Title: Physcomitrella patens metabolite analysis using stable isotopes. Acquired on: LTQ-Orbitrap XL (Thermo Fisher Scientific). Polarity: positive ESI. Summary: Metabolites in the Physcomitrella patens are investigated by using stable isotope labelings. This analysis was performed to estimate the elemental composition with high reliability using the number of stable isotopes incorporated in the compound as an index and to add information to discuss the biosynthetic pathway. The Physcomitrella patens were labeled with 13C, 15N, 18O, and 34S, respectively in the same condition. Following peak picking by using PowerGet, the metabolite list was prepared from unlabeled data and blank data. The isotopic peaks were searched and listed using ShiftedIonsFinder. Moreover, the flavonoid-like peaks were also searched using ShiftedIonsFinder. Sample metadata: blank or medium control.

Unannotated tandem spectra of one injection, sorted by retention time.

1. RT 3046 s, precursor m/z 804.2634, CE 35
281.1606 = 1000
297.0051 = 193
341.1363 = 249
355.0627 = 306
371.0236 = 451
429.0974 = 458
444.9296 = 394
502.9528 = 554
740.1183 = 256
740.7369 = 260

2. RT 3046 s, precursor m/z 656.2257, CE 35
207.0573 = 149
223.0388 = 217
224.0854 = 137
355.0725 = 397
356.1641 = 674
370.9768 = 788
371.9698 = 1000
444.9617 = 247
446.0559 = 546
593.4379 = 315

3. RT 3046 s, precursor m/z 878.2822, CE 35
265.1031 = 91
267.0826 = 112
281.1279 = 284
341.0272 = 181
355.1706 = 1000
370.9545 = 316
429.0707 = 163
445.0335 = 192
502.8561 = 156
814.4807 = 402

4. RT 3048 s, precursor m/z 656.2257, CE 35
207.0825 = 129
223.0358 = 270
267.0629 = 86
355.0776 = 510
356.1494 = 85
370.9450 = 1000
371.9106 = 108
429.0198 = 87
444.9047 = 406
592.7424 = 262

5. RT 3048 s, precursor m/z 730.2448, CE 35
223.0725 = 115
267.1411 = 164
281.0365 = 203
297.1272 = 137
341.1619 = 275
355.1163 = 324
370.9435 = 505
429.0418 = 1000
444.9459 = 813
666.5567 = 268

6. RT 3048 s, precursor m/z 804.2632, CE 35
265.0607 = 194
281.0128 = 1000
341.1368 = 426
355.1375 = 309
371.0143 = 504
429.0739 = 792
445.0383 = 478
502.9723 = 886
518.8638 = 204
740.5596 = 469

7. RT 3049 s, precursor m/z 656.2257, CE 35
207.1195 = 209
223.0303 = 282
224.1521 = 167
355.0813 = 596
356.0804 = 494
370.9669 = 1000
372.0434 = 932
445.0051 = 314
445.9921 = 447
593.6693 = 328

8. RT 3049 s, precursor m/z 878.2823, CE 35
267.0983 = 226
281.1885 = 454
325.0230 = 159
341.1382 = 258
355.1351 = 1000
370.9384 = 238
429.0816 = 407
444.9178 = 386
502.9366 = 224
814.4475 = 507

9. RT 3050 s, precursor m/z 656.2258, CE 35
207.0377 = 110
223.0561 = 217
355.0422 = 536
356.1418 = 83
370.9847 = 1000
371.9828 = 129
429.0811 = 81
444.9107 = 373
592.3511 = 108
593.1129 = 117

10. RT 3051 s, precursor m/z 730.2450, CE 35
222.9886 = 91
267.0518 = 156
281.1466 = 170
296.9592 = 113
341.0804 = 227
355.1118 = 302
370.9423 = 464
429.0165 = 1000
445.0072 = 741
666.3845 = 262

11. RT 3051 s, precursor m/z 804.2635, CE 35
267.1313 = 132
281.1331 = 1000
341.1394 = 391
355.0941 = 246
371.0612 = 534
429.1483 = 423
444.9551 = 413
502.9622 = 619
518.8492 = 158
740.4371 = 225

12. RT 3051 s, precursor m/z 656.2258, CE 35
207.0892 = 134
223.0753 = 251
224.0764 = 140
355.0820 = 404
356.0655 = 565
370.9471 = 798
372.0286 = 1000
444.9435 = 275
445.9468 = 493
593.5000 = 318
